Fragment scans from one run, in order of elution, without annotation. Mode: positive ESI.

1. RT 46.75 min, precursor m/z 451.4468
#MZ	rel. int.
99.0817	136
109.0495	85
111.0653	63
123.0916	107
125.1595	92
137.0980	78
139.0864	49
140.1511	94
151.1393	153
155.1891	76
165.2047	67
179.1375	69
193.1255	138
249.2814	48
309.1962	52
395.3223	50
407.4366	40
415.3705	167
433.4086	1000
434.3813	49

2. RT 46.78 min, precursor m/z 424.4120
#MZ	rel. int.
125.1471	59
154.1648	206
253.2304	89
270.3009	85
298.2735	68
326.3643	417
340.4072	58
365.3237	69
368.9233	303
382.4367	131
388.4698	82
389.4040	84
392.4385	49
406.3798	1000
407.4097	804

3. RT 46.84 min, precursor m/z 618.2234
#MZ	rel. int.
249.1032	69
277.1509	63
361.3477	182
517.6019	152
520.7147	93
525.5497	92
530.5101	72
541.3858	92
544.0112	142
559.4751	140
560.4871	77
561.5344	143
562.4666	124
572.3255	230
573.4551	256
581.5491	150
582.6057	103
583.5658	69
599.6888	1000
600.6090	966
601.4161	409
606.4009	80

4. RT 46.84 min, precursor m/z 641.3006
#MZ	rel. int.
95.0848	63
220.1135	53
221.2466	41
227.1996	66
253.1567	55
269.1307	49
279.9216	45
306.3147	51
328.3565	114
340.0053	72
361.1959	42
417.2081	48
467.6662	48
494.7878	54
500.4806	47
517.4716	57
529.3420	548
555.1089	45
585.4044	1000

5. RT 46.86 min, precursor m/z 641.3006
#MZ	rel. int.
267.2978	116
328.3925	78
340.0703	83
341.4103	44
529.2789	94
583.5545	65
585.3975	1000
623.4187	288
624.4590	216

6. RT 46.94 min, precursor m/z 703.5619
#MZ	rel. int.
184.0389	1000
185.0554	246
186.0699	88
685.5847	148

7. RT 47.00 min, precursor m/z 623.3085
#MZ	rel. int.
267.2439	407
322.0177	291
371.1594	47
511.2971	47
567.3459	500
604.7302	76
606.2214	1000

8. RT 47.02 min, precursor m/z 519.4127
#MZ	rel. int.
151.1800	72
193.1718	78
463.3318	296
473.5784	44
483.5816	92
501.5205	1000

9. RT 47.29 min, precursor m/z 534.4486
#MZ	rel. int.
447.3387	65
476.5120	75
479.3635	85
499.5776	50
516.4724	1000
517.4112	275
518.3783	41

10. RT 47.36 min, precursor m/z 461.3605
#MZ	rel. int.
83.0698	162
85.0900	466
99.0733	489
120.9815	48
141.1389	1000
148.9765	113
155.1422	591
166.9965	77
209.1653	48
289.0869	839
303.1195	749
307.1662	744
321.1820	706
443.5039	99

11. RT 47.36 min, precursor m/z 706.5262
#MZ	rel. int.
184.0728	1000
185.0763	244
186.0770	113

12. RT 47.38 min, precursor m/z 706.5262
#MZ	rel. int.
184.0584	1000
185.0519	283
186.0426	117

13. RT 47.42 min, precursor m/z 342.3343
#MZ	rel. int.
282.3146	1000

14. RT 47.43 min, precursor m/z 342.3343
#MZ	rel. int.
282.3020	1000

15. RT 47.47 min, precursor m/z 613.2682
#MZ	rel. int.
239.2609	327
340.0383	172
594.9647	45
596.2113	1000

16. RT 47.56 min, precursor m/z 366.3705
#MZ	rel. int.
95.0849	80
97.1006	112
100.0752	37
109.1007	84
111.1164	91
114.0908	68
121.1007	51
123.1163	54
125.1320	39
128.1065	71
135.1164	81
142.1222	43
149.1320	63
156.1379	43
163.1480	42
170.1532	39
177.1632	42
184.1688	42
212.2003	38
331.3348	217
349.3454	234
366.3747	1000

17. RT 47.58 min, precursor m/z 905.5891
#MZ	rel. int.
184.0732	253
283.0181	1000
286.9890	56
339.2885	54
625.5118	89
647.4965	125
746.4602	43

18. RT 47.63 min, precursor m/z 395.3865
#MZ	rel. int.
97.0674	65
109.0895	75
111.1395	50
123.1152	129
125.1373	66
143.1764	59
149.1445	66
165.1236	40
167.0829	121
191.2210	77
251.2901	41
337.4118	99
339.3186	94
345.3921	50
359.3543	265
363.3869	53
377.3730	1000
378.4145	88
395.3843	511

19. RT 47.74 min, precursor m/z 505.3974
#MZ	rel. int.
254.1798	48
337.2550	65
363.1465	44
365.2985	47
377.4515	53
379.2285	49
393.3935	68
420.9970	51
431.3531	76
446.4039	53
459.4982	67
469.5161	127
470.6601	41
487.4786	1000
488.4690	121

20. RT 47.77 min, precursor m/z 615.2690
#MZ	rel. int.
239.2040	243
240.2520	66
341.0435	44
342.0281	115
596.8281	56
598.0932	1000

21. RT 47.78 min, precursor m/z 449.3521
#MZ	rel. int.
85.0990	321
86.1088	157
99.0756	278
109.0842	56
123.1331	51
141.1247	1000
142.1391	729
143.1841	175
149.0399	70
150.0306	62
151.1031	78
289.1801	403
290.1673	989
291.1157	993
307.1077	58
308.1472	256
309.1770	293
391.4190	173
407.4507	46
413.4220	76
431.3684	639

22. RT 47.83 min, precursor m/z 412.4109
#MZ	rel. int.
123.1572	91
146.1446	55
167.1576	122
301.2874	75
352.4140	71
359.4257	108
366.3954	52
377.4121	971
382.4382	47
394.4747	1000
395.4026	668

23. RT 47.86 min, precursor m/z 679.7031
#MZ	rel. int.
124.9993	61
140.1429	42
184.0727	1000
185.0763	211
340.3218	232
340.3527	203

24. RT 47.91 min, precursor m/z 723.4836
#MZ	rel. int.
146.9810	124
184.0728	568
185.0763	133
186.0781	50
309.2796	71
540.4732	1000
664.4639	458

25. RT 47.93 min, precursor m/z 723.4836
#MZ	rel. int.
184.0688	67
362.2897	57
664.5772	1000
705.0927	41
705.7013	107
706.6223	92

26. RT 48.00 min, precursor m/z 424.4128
#MZ	rel. int.
284.2786	95
296.3470	59
340.3771	85
365.4411	102
367.2888	54
368.2443	257
369.1118	353
379.4100	64
382.4170	94
396.4086	168
406.3915	1000
407.3470	941

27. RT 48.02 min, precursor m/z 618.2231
#MZ	rel. int.
135.0266	48
167.0837	46
277.2774	103
323.2758	59
333.3502	80
341.2973	126
506.4182	96
531.4950	59
533.3662	50
555.1906	72
558.3632	57
559.4276	46
560.5115	166
561.2921	59
562.3913	171
573.6429	146
581.8107	149
582.7322	107
583.5747	107
599.5523	748
600.5677	1000
601.4526	193

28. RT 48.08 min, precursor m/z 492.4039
#MZ	rel. int.
109.1001	234
149.0226	745
165.9892	180
224.8049	185
256.3006	1000
280.3118	160
318.0637	164
347.7338	155
381.1203	302
418.3634	234
422.0505	171
437.1866	597
446.4397	374
474.4268	595

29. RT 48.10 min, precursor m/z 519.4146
#MZ	rel. int.
363.3059	47
407.3476	46
463.2802	360
501.5150	1000

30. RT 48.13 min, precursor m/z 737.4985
#MZ	rel. int.
184.0729	312
199.1690	67
227.1999	1000
228.2035	398
255.2312	967
256.2345	471
283.2620	64

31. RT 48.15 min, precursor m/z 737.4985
#MZ	rel. int.
184.0571	93
227.1868	812
228.2167	215
255.2616	1000
256.3137	265
283.2399	69
552.5972	152
596.6094	68
661.5482	44
719.7118	88
720.6545	53

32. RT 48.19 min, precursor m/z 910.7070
#MZ	rel. int.
133.0856	96
184.0729	74
227.1993	61
255.2308	287
265.0067	47
283.0180	1000
283.2621	356
284.0207	156
311.2929	262
341.3030	42
628.5387	114
650.5168	152

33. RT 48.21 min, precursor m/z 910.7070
#MZ	rel. int.
255.2802	203
283.0571	553
284.0934	87
311.2658	287
312.3091	57
628.5880	94
629.6802	92
649.5320	158
650.5279	1000
651.5864	771
725.6674	46
858.0621	40
880.4098	152
881.2070	74
892.6530	62
893.5539	182
894.2605	75
902.1241	83
902.8415	48

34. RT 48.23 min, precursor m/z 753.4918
#MZ	rel. int.
146.9812	539
184.0727	1000
185.0761	108
309.2769	143
340.3192	71
459.4294	40
547.4735	53
548.4734	193
569.4517	310
570.4554	452
693.4473	156
694.4460	328

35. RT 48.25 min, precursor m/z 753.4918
#MZ	rel. int.
184.1094	105
379.3627	45
570.5802	119
612.6325	61
693.4993	331
694.5049	1000
697.5897	73
706.3769	73
735.7095	153
736.5236	123

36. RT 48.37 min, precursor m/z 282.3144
#MZ	rel. int.
100.1354	108
133.1765	126
135.1726	119
149.1802	203
163.2068	144
169.2130	137
198.2474	114
206.0851	191
208.1841	298
222.1811	269
237.2981	188
248.0362	136
264.2761	1000
266.2903	261

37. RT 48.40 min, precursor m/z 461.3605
#MZ	rel. int.
83.1024	100
85.0979	448
99.0862	428
113.1402	58
141.1093	833
149.0172	69
155.0995	616
289.0714	1000
302.2946	84
303.1705	841
307.1527	341
321.2124	265
443.5240	58

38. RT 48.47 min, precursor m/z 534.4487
#MZ	rel. int.
347.3111	76
348.2349	97
366.1038	50
423.2448	45
460.4148	57
474.4332	42
476.5697	104
478.4113	70
479.2605	517
498.5688	100
499.4009	46
516.5161	1000
517.4503	314
525.7700	95
526.4055	50

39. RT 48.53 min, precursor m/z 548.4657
#MZ	rel. int.
205.1578	45
210.0919	44
225.1996	61
227.2565	93
237.2606	44
255.0445	52
266.2743	49
282.0344	61
377.4464	68
415.4612	90
457.3963	213
473.4470	87
490.5473	43
491.5375	46
492.2814	49
493.2824	651
495.4065	45
502.5704	61
512.5240	96
530.5715	1000
531.4932	352
532.6497	44

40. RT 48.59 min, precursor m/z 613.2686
#MZ	rel. int.
239.2185	355
339.9915	166
594.5552	45
596.1896	1000

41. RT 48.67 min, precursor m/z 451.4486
#MZ	rel. int.
95.0848	465
97.1006	716
99.0801	146
99.0910	221
109.1006	892
111.1162	648
121.1007	117
123.1164	1000
125.1319	303
135.1160	116
137.1318	438
140.1429	201
141.1266	107
149.1315	175
151.1475	499
163.1475	143
165.1634	289
179.1788	153
191.1787	172
193.1940	112
205.1947	111
433.4392	245

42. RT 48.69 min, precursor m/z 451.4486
#MZ	rel. int.
109.1278	72
111.1094	65
125.1143	87
137.1243	70
139.1356	44
151.1613	160
193.1930	94
395.3926	44
415.4566	135
433.4728	1000
434.5336	50
451.4534	163

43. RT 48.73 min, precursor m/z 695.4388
#MZ	rel. int.
184.0727	455
185.0762	171
186.0771	126
221.1527	198
347.1742	44
363.1708	347
419.2328	312
471.1916	100
475.2945	71
509.2455	53
527.2535	377
535.2960	66
555.3207	48
583.3162	809
591.3591	112
639.3784	1000
647.4190	109
695.4410	449

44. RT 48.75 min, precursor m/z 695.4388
#MZ	rel. int.
419.2423	68
475.2411	86
583.3253	107
621.4842	50
639.4047	1000
647.4380	647
677.4548	73

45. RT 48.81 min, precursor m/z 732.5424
#MZ	rel. int.
184.0510	1000
185.0362	276
186.0343	109
227.1662	61
255.2926	74
715.5731	113

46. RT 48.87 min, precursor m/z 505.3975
#MZ	rel. int.
137.1068	46
193.2205	51
265.2664	42
267.2331	62
291.3494	48
347.3585	47
391.3580	56
393.2509	57
417.3139	59
445.4552	65
447.4724	126
449.3989	337
450.3452	58
459.4934	109
469.5459	74
487.4500	1000
488.2810	191

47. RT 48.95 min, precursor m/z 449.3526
#MZ	rel. int.
85.0924	286
86.1219	105
100.1028	115
109.0517	54
123.0752	72
141.1305	821
142.1365	579
143.1518	163
149.0014	100
150.0685	78
151.0844	58
289.1228	384
290.1479	881
291.1279	974
307.2863	79
308.1860	221
309.1695	268
391.4133	197
407.4560	57
413.4865	98
430.4098	71
431.4231	1000

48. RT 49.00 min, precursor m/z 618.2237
#MZ	rel. int.
277.3042	10
309.3797	13
341.3183	10
487.7670	9
504.4860	8
506.5746	12
520.6262	9
558.4250	20
559.6162	12
560.5308	21
561.5310	11
571.6472	15
573.4993	19
582.7273	8
599.6116	160
600.7103	103
601.6669	20
618.2256	1000

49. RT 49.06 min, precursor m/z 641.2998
#MZ	rel. int.
267.3303	191
340.0633	51
353.2021	80
355.3799	85
529.3060	83
539.4706	91
567.3095	70
583.7090	50
585.4574	1000
596.3782	57
623.4880	412
624.3268	341

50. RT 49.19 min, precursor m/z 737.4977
#MZ	rel. int.
184.0656	298
199.2473	165
227.1930	99
228.2198	71
255.3110	175
281.2208	323
283.2984	139
309.2916	300
311.3665	117
482.4233	258
483.4633	413
551.5566	140
552.6412	944
596.4008	1000
611.5884	92
661.3750	289
677.6441	134
678.5729	538
679.4716	164
718.7089	80
719.6821	367
720.6462	166

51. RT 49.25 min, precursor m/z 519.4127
#MZ	rel. int.
151.1646	76
432.5037	53
459.5469	41
461.2716	42
463.3494	165
473.6637	53
475.5668	45
477.4546	64
483.5000	65
501.4802	1000
502.4021	55

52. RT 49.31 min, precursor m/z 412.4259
#MZ	rel. int.
301.1597	86
356.4073	52
394.4452	1000
395.3781	237

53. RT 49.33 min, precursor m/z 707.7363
#MZ	rel. int.
124.9996	56
184.0729	1000
185.0765	247
186.0770	149
340.0044	59
354.3719	228
595.3531	82

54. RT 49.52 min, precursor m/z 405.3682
#MZ	rel. int.
293.2383	1000
294.2349	46
387.3947	83

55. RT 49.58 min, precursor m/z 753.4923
#MZ	rel. int.
146.9812	263
184.0728	1000
185.0762	80
548.4740	89
569.4542	74
570.4544	161
649.4254	184

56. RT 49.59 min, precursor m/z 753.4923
#MZ	rel. int.
184.1192	224
379.4566	40
569.5660	70
570.5097	145
612.5829	64
649.5174	68
680.5610	67
693.5295	492
694.5208	1000
695.6198	74
705.6889	42
706.6707	92
707.6118	441
734.9397	43
735.8614	81

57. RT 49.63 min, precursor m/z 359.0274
#MZ	rel. int.
109.1010	886
121.1004	599
135.1159	596
145.8158	505
182.7973	518
212.2539	542
232.0607	548
284.0015	578
303.1151	1000

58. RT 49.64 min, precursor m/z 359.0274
#MZ	rel. int.
109.1290	175
125.0588	99
127.1187	112
135.1270	299
149.1008	435
179.2265	98
205.2270	482
214.2395	144
247.2578	121
251.0591	105
271.2853	169
289.3360	186
302.2979	91
303.1937	539
313.2625	148
314.1804	137
323.2510	156
324.3719	127
330.6659	214
340.3722	214
341.2552	1000
342.1723	214

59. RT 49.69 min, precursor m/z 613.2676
#MZ	rel. int.
239.1529	271
327.2804	130
340.0798	168
557.4451	69
594.5619	203
596.0571	1000

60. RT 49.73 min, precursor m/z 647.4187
#MZ	rel. int.
479.3442	121
480.2830	42
535.3137	234
536.3671	52
591.4244	1000
629.7446	48

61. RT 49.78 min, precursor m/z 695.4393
#MZ	rel. int.
184.0728	163
185.0764	62
186.0771	44
193.1580	44
221.1530	238
281.2464	47
309.2782	58
363.1707	400
419.2332	313
471.1910	74
475.2947	101
509.2428	64
527.2537	524
535.2956	115
555.3214	40
583.3165	1000
591.3578	174
639.3785	986
647.4195	182
695.4409	368

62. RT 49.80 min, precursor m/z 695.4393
#MZ	rel. int.
419.2354	62
475.2885	102
583.3878	117
621.4285	44
639.4282	1000
647.4809	572
677.4961	60

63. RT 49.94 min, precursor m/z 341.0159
#MZ	rel. int.
95.0850	7
324.9855	102
326.9661	7
341.0167	1000

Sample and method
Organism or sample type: Homo sapiens
Acquired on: LTQ Orbitrap Velos
Preparation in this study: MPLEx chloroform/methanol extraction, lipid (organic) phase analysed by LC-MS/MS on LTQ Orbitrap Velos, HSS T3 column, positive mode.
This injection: treatment: icMERS-CoV infection; method: lipidomics, positive mode, HSS T3 column, LTQ Orbitrap Velos; extract: MPLEx chloroform phase (lipids); material: primary human microvascular endothelial cells; time: 24 h
Study: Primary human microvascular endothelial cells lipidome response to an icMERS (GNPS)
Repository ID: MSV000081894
